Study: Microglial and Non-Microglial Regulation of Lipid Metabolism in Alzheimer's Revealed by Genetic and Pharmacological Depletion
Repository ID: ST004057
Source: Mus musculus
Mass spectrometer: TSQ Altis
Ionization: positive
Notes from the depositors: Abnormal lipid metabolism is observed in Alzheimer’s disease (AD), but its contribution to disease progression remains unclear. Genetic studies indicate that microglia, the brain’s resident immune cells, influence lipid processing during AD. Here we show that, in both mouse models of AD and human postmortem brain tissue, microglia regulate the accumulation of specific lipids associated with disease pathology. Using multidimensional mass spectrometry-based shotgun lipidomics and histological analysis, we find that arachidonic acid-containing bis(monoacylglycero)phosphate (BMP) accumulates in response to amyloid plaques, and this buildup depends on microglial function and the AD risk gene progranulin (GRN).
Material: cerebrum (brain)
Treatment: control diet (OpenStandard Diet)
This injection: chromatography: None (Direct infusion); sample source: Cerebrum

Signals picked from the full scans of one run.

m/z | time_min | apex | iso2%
516.8 | 0.05 | 3.7e5 | -
723.8 | 0.05 | 6.5e4 | -
642.7 | 0.07 | 8.9e4 | -
688.1 | 0.07 | 7.6e4 | -
562.3 | 0.09 | 3.8e5 | -
546.7 | 0.10 | 9.2e4 | -
559.4 | 0.10 | 7.8e4 | -
646.4 | 0.10 | 6.9e4 | -
729.6 | 0.10 | 6.2e4 | -
679.6 | 0.10 | 4.9e4 | -
713.8 | 0.10 | 4.8e4 | -
749.9 | 0.10 | 4.6e4 | -
644.9 | 0.11 | 9.6e4 | -
848.7 | 0.11 | 6.5e4 | -
611.3 | 0.12 | 2.2e5 | -
502.8 | 0.12 | 1.1e5 | -
740.8 | 0.12 | 6.6e4 | -
577.2 | 0.15 | 1.1e6 | -
495.3 | 0.15 | 1.5e5 | -
792.9 | 0.15 | 6.0e4 | -
769.6 | 0.15 | 4.4e4 | -
487.5 | 0.15 | 4.3e4 | -
482.6 | 0.16 | 8.4e4 | -
726.6 | 0.16 | 7.7e4 | -
791.9 | 0.16 | 6.2e4 | -
495.8 | 0.16 | 4.5e4 | -
846.9 | 0.16 | 4.5e4 | -
666.8 | 0.17 | 1.0e5 | -
658.6 | 0.17 | 7.9e4 | -
671.7 | 0.19 | 4.3e4 | -
536.9 | 0.20 | 1.4e5 | -
498.8 | 0.20 | 1.2e5 | -
665.8 | 0.20 | 7.8e4 | -
503.9 | 0.20 | 7.3e4 | -
742.1 | 0.20 | 5.9e4 | -
743.8 | 0.20 | 5.3e4 | -
669.5 | 0.21 | 1.9e5 | -
624.6 | 0.22 | 1.9e5 | -
586.7 | 0.22 | 1.8e5 | -
714.6 | 0.22 | 5.0e4 | -
535.8 | 0.23 | 2.7e5 | -
510.9 | 0.23 | 1.2e5 | -
